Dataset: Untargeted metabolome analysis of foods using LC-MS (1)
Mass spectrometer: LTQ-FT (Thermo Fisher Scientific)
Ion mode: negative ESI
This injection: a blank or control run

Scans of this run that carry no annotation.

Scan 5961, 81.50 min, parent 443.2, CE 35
<peaks>
'425.3','100'
'424.2','38'
'408.1','24'
'407.2','40'
'402.7','33'
'401.3','29'
'399.4','33'
'397.2','36'
'389.4','63'
'387.3','43'
'385.5','9'
'381.5','10'
'357.2','25'
'355.1','42'
'353.3','58'
'351.2','19'
'335.4','39'
'329.4','16'
'321.2','16'
'317.1','14'
'311.3','10'
'298.9','8'
'297.2','15'
'295.6','19'
'289.2','8'
'288.5','9'
'275.4','9'
'271.3','12'
'267.6','10'
'259.3','9'
'241.3','17'
'239.4','17'
'229.0','31'
'181.2','15'
'176.9','12'
'149.0','10'
</peaks>

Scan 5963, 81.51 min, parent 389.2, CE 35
<peaks>
'380.4','9'
'373.4','19'
'372.4','15'
'371.3','100'
'369.4','4'
'355.7','3'
'345.0','10'
'343.1','7'
'339.4','8'
'333.1','8'
'317.3','3'
'316.1','4'
'303.3','7'
'295.3','4'
'292.9','7'
'289.1','3'
'286.7','4'
'271.4','4'
'268.2','3'
'233.1','3'
'205.1','29'
'187.0','17'
'185.0','15'
'173.1','4'
'171.2','20'
'159.0','3'
</peaks>

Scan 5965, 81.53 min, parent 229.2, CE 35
<peaks>
'213.1','23'
'211.1','100'
'209.3','9'
'200.8','5'
'199.3','8'
'193.0','12'
'185.0','7'
'183.1','51'
'171.0','6'
'169.2','7'
'167.0','27'
'130.1','7'
'118.0','6'
'94.8','4'
'92.7','13'
</peaks>

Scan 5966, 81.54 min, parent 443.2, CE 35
<peaks>
'426.4','19'
'425.3','84'
'424.4','40'
'423.4','20'
'416.5','11'
'408.2','24'
'407.0','100'
'399.3','64'
'396.9','37'
'390.5','9'
'389.5','20'
'387.7','65'
'383.4','14'
'373.8','9'
'358.3','25'
'355.0','36'
'353.3','55'
'343.9','36'
'341.2','13'
'335.4','11'
'321.3','20'
'299.4','19'
'297.4','12'
'293.5','18'
'285.4','19'
'277.3','27'
'239.2','14'
'199.1','22'
'197.0','11'
'187.2','12'
'181.1','12'
'173.9','10'
'171.2','16'
'153.1','24'
'143.9','16'
'127.0','9'
</peaks>

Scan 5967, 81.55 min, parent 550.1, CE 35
<peaks>
'535.2','5'
'532.1','15'
'531.1','12'
'528.9','6'
'523.3','4'
'514.2','34'
'511.3','3'
'505.3','11'
'504.3','13'
'503.5','6'
'493.2','5'
'486.7','5'
'479.1','4'
'454.2','74'
'433.2','5'
'431.3','5'
'429.6','3'
'409.4','3'
'404.6','17'
'353.6','4'
'301.6','4'
'257.3','6'
'219.9','100'
'201.8','17'
</peaks>

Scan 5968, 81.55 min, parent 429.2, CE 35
<peaks>
'412.5','16'
'411.1','34'
'409.1','3'
'401.7','5'
'396.3','11'
'394.3','6'
'393.3','10'
'391.1','3'
'387.6','8'
'386.1','16'
'385.2','73'
'384.1','10'
'383.3','100'
'375.0','12'
'369.3','21'
'360.3','10'
'357.8','16'
'355.2','9'
'353.5','22'
'347.4','7'
'344.0','5'
'343.0','19'
'341.3','54'
'339.4','36'
'323.4','14'
'322.7','4'
'303.4','12'
'299.1','18'
'257.2','7'
'252.0','4'
'243.0','9'
'231.1','7'
'230.0','10'
'185.1','4'
'177.0','7'
'158.8','3'
</peaks>

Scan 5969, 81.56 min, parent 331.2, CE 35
<peaks>
'315.3','5'
'313.3','100'
'269.2','4'
'268.1','3'
</peaks>

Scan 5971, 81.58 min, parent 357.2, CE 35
<peaks>
'341.3','13'
'339.3','100'
'323.3','11'
'315.2','5'
'311.0','4'
'299.3','5'
'271.4','3'
'229.1','3'
</peaks>

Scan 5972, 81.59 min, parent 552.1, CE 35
<peaks>
'533.6','37'
'520.4','8'
'516.2','93'
'515.1','8'
'514.3','15'
'511.0','10'
'510.1','5'
'509.3','7'
'507.4','15'
'506.0','33'
'505.3','9'
'497.6','11'
'493.4','16'
'492.2','7'
'484.3','13'
'480.6','13'
'479.9','14'
'464.1','12'
'463.0','6'
'460.3','4'
'456.4','100'
'455.7','47'
'452.3','12'
'442.3','6'
'420.4','4'
'410.3','5'
'396.9','5'
'342.1','6'
'339.3','14'
'323.7','8'
'318.5','6'
'316.2','24'
'221.9','53'
'219.9','9'
'208.3','5'
'203.9','5'
</peaks>

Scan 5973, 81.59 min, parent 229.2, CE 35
<peaks>
'213.0','11'
'212.0','11'
'211.1','100'
'201.1','5'
'193.3','8'
'187.1','5'
'185.0','25'
'183.0','16'
'172.3','6'
'171.2','5'
'169.0','11'
'167.1','15'
'157.0','8'
'155.2','4'
'129.8','5'
'97.0','4'
'93.0','10'
</peaks>

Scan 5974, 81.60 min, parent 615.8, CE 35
<peaks>
'615.8','21'
'606.6','65'
'598.2','49'
'597.0','100'
'593.4','8'
'579.8','17'
'577.9','19'
'577.2','4'
'572.4','49'
'571.2','17'
'570.3','48'
'569.3','80'
'562.2','24'
'548.2','29'
'547.5','16'
'541.9','9'
'536.3','10'
'525.3','59'
'519.4','14'
'450.2','14'
'449.6','17'
'441.3','12'
'400.5','11'
'399.2','24'
'390.3','10'
'383.1','13'
'373.3','28'
'339.5','14'
'337.3','9'
'331.6','11'
'290.9','10'
'287.0','22'
'284.0','32'
'271.3','23'
'229.4','8'
</peaks>

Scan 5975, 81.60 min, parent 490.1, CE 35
<peaks>
'473.4','5'
'472.1','98'
'471.2','14'
'454.2','100'
'453.2','6'
'452.2','10'
'446.5','8'
'444.2','11'
'443.5','47'
'431.1','12'
'429.3','7'
'399.3','12'
'384.2','10'
'373.3','8'
'371.6','10'
'363.4','5'
'357.9','8'
'352.3','3'
'350.3','6'
'344.2','7'
'343.1','22'
'342.1','8'
'340.5','8'
'339.4','7'
'336.3','5'
'317.3','4'
'291.3','3'
'268.7','6'
'251.3','3'
'233.2','4'
'204.4','3'
'189.9','3'
'156.1','4'
</peaks>

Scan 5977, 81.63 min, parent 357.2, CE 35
<peaks>
'341.2','15'
'339.3','100'
'323.4','14'
'285.3','5'
'271.2','4'
</peaks>

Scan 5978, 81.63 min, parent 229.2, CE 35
<peaks>
'213.1','11'
'212.0','8'
'211.1','100'
'209.0','14'
'184.9','26'
'183.2','14'
'181.0','6'
'169.0','4'
'167.2','3'
'149.1','3'
'147.0','3'
'123.2','3'
'83.0','4'
</peaks>

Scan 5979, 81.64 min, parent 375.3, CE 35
<peaks>
'357.2','100'
'343.4','24'
'339.7','3'
'338.2','3'
'335.0','4'
'331.2','10'
'329.1','5'
'314.1','3'
'313.4','4'
'263.1','6'
'253.3','5'
'247.0','4'
'204.9','8'
</peaks>

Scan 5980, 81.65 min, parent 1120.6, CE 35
<peaks>
'1031.9','81'
'1011.6','42'
'826.9','100'
'743.4','25'
</peaks>

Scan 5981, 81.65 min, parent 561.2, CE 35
<peaks>
'552.7','4'
'550.5','4'
'547.4','4'
'546.3','3'
'543.5','20'
'542.8','48'
'531.3','8'
'525.1','3'
'524.4','13'
'522.3','4'
'519.1','7'
'517.2','15'
'516.2','13'
'515.3','100'
'514.2','17'
'505.1','6'
'503.2','9'
'500.5','4'
'491.4','11'
'486.7','16'
'464.5','3'
'447.5','5'
'446.2','4'
'445.2','5'
'429.7','9'
'429.0','4'
'427.6','6'
'417.2','4'
'407.3','4'
'300.4','4'
'293.2','3'
'260.9','3'
'256.0','5'
'251.0','4'
'242.8','5'
'229.9','4'
</peaks>

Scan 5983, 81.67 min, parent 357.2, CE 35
<peaks>
'341.3','14'
'339.3','100'
'323.3','12'
'313.2','5'
'285.3','4'
'271.1','4'
</peaks>

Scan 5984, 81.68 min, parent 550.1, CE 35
<peaks>
'533.5','6'
'532.4','5'
'531.6','5'
'514.4','30'
'513.4','7'
'505.4','10'
'504.3','8'
'503.4','7'
'489.5','3'
'454.2','100'
'219.8','70'
'201.8','9'
'199.5','3'
</peaks>

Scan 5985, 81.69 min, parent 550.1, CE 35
<peaks>
'543.5','7'
'542.6','15'
'534.4','16'
'530.5','6'
'524.2','6'
'516.2','36'
'515.1','10'
'514.3','6'
'507.6','13'
'506.0','25'
'495.3','5'
'488.5','6'
'466.9','8'
'464.3','6'
'456.4','100'
'455.2','10'
'454.2','6'
'393.5','7'
'280.9','5'
'221.9','54'
'220.9','6'
'219.8','23'
'203.9','18'
'203.0','6'
'202.0','10'
'168.8','3'
</peaks>

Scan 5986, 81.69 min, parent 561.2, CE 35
<peaks>
'552.5','17'
'551.6','5'
'543.4','21'
'542.4','25'
'540.9','4'
'538.5','12'
'532.7','18'
'524.3','14'
'518.2','5'
'517.3','11'
'515.2','100'
'514.4','25'
'507.3','3'
'491.9','7'
'488.3','11'
'479.2','5'
'473.6','4'
'465.3','4'
'464.2','4'
'418.7','9'
'407.4','4'
'341.4','6'
'246.9','3'
'243.1','6'
</peaks>

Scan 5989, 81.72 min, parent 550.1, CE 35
<peaks>
'541.3','7'
'536.6','4'
'535.4','7'
'532.2','19'
'531.3','6'
'517.9','3'
'514.9','10'
'514.2','19'
'505.2','15'
'504.4','6'
'503.6','11'
'495.0','6'
'454.2','100'
'387.3','5'
'287.3','4'
'219.9','71'
'201.8','16'
</peaks>

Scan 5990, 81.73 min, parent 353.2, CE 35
<peaks>
'337.3','19'
'336.2','3'
'335.3','100'
'317.7','6'
'309.1','6'
'307.2','4'
'259.3','16'
</peaks>

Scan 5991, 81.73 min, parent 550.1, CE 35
<peaks>
'543.6','13'
'535.1','6'
'533.5','10'
'532.8','13'
'530.8','5'
'529.8','3'
'523.7','7'
'521.4','5'
'520.1','6'
'516.3','36'
'515.5','10'
'514.4','9'
'508.2','11'
'507.3','13'
'506.2','56'
'495.2','3'
'480.4','6'
'460.1','4'
'456.2','100'
'455.4','62'
'454.2','10'
'416.2','4'
'405.0','7'
'387.1','8'
'329.4','3'
'299.2','12'
'221.9','73'
'221.2','15'
'219.8','28'
'204.0','8'
'202.8','3'
'202.1','6'
</peaks>

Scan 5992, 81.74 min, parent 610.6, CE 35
<peaks>
'592.9','39'
'592.0','100'
'587.9','37'
'580.9','25'
'574.9','84'
'574.0','19'
'572.3','58'
'567.6','11'
'566.4','8'
'565.8','35'
'564.6','15'
'564.0','26'
'545.8','12'
'542.8','24'
'542.2','53'
'538.5','14'
'531.9','29'
'525.4','9'
'515.2','51'
'514.3','37'
'507.3','11'
'497.4','27'
'473.9','9'
'464.9','22'
'464.2','32'
'410.2','7'
'404.0','7'
'362.3','12'
'345.3','9'
'339.0','12'
'336.2','27'
'311.8','17'
'300.9','33'
'280.0','48'
'258.3','17'
'236.0','34'
</peaks>

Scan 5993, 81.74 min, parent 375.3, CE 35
<peaks>
'362.0','5'
'359.3','8'
'358.0','5'
'357.3','100'
'355.4','6'
'345.5','3'
'343.3','15'
'339.5','7'
'331.3','4'
'329.1','19'
'316.0','7'
'307.2','5'
'259.3','5'
'243.3','5'
'197.1','3'
'191.1','8'
</peaks>

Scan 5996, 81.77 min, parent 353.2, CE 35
<peaks>
'337.3','14'
'336.3','6'
'335.3','100'
'317.5','7'
'309.0','6'
'307.2','3'
'295.1','4'
'259.3','16'
'241.2','5'
</peaks>

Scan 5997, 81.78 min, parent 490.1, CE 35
<peaks>
'472.8','5'
'471.8','9'
'454.2','100'
'453.3','4'
'445.4','3'
'444.4','3'
'443.8','8'
'399.4','3'
</peaks>

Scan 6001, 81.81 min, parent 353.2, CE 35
<peaks>
'337.3','14'
'336.3','4'
'335.3','100'
'309.1','7'
'277.3','6'
'259.2','19'
</peaks>

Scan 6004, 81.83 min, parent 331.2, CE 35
<peaks>
'315.4','3'
'313.3','100'
'287.3','3'
'268.2','3'
</peaks>

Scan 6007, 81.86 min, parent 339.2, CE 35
<peaks>
'323.3','20'
'321.3','100'
'295.2','9'
'183.0','7'
</peaks>

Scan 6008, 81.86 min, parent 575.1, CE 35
<peaks>
'569.0','7'
'566.2','20'
'557.3','65'
'556.5','55'
'555.8','38'
'550.9','9'
'538.5','7'
'531.3','100'
'529.6','18'
'528.8','16'
'526.7','7'
'524.1','8'
'520.6','20'
'519.5','7'
'511.6','9'
'506.7','15'
'501.3','22'
'479.1','29'
'475.4','7'
'457.3','11'
'439.2','6'
'425.5','17'
'403.4','4'
'397.5','7'
'373.1','13'
'363.0','5'
'358.4','7'
'351.5','5'
'326.8','8'
'293.2','10'
'292.0','13'
'285.0','6'
'261.0','5'
'243.8','6'
'207.8','5'
'177.2','5'
</peaks>

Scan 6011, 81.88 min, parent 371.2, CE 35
<peaks>
'355.3','6'
'353.3','100'
'343.3','4'
'339.3','4'
'335.4','8'
'327.3','7'
'325.1','3'
'184.9','5'
</peaks>

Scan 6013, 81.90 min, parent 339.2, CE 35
<peaks>
'323.4','22'
'321.3','100'
'295.0','10'
'183.0','7'
</peaks>

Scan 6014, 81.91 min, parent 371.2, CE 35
<peaks>
'355.3','7'
'353.3','100'
'327.2','21'
'325.2','6'
'273.4','4'
</peaks>

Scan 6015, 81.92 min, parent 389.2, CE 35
<peaks>
'373.4','19'
'372.3','23'
'371.4','100'
'355.2','8'
'345.0','19'
'343.1','21'
'313.4','3'
'200.9','4'
'197.1','5'
'191.0','6'
'173.2','4'
'159.0','4'
</peaks>

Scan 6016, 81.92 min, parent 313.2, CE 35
<peaks>
'297.2','3'
'295.9','7'
'295.0','100'
'277.0','5'
'269.3','17'
'267.3','8'
'253.2','4'
'251.3','8'
'249.5','3'
'197.1','7'
'185.1','3'
</peaks>

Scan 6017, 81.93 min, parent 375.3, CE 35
<peaks>
'374.9','4'
'366.8','18'
'358.0','12'
'357.2','100'
'347.2','3'
'343.3','34'
'337.1','5'
'333.4','16'
'332.2','6'
'331.1','30'
'329.2','22'
'317.2','8'
'287.1','5'
'279.8','10'
'243.0','11'
'220.2','4'
'215.4','5'
'211.2','5'
'172.9','7'
'129.1','7'
</peaks>

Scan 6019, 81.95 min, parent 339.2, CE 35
<peaks>
'323.3','21'
'322.0','6'
'321.2','100'
'295.0','6'
'293.1','5'
'183.0','3'
</peaks>

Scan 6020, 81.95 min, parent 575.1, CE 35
<peaks>
'566.2','5'
'557.3','9'
'556.2','13'
'547.3','3'
'531.1','100'
'529.2','5'
'528.5','12'
'519.2','9'
'513.1','8'
'501.2','16'
'499.3','5'
'478.1','10'
'244.0','5'
</peaks>
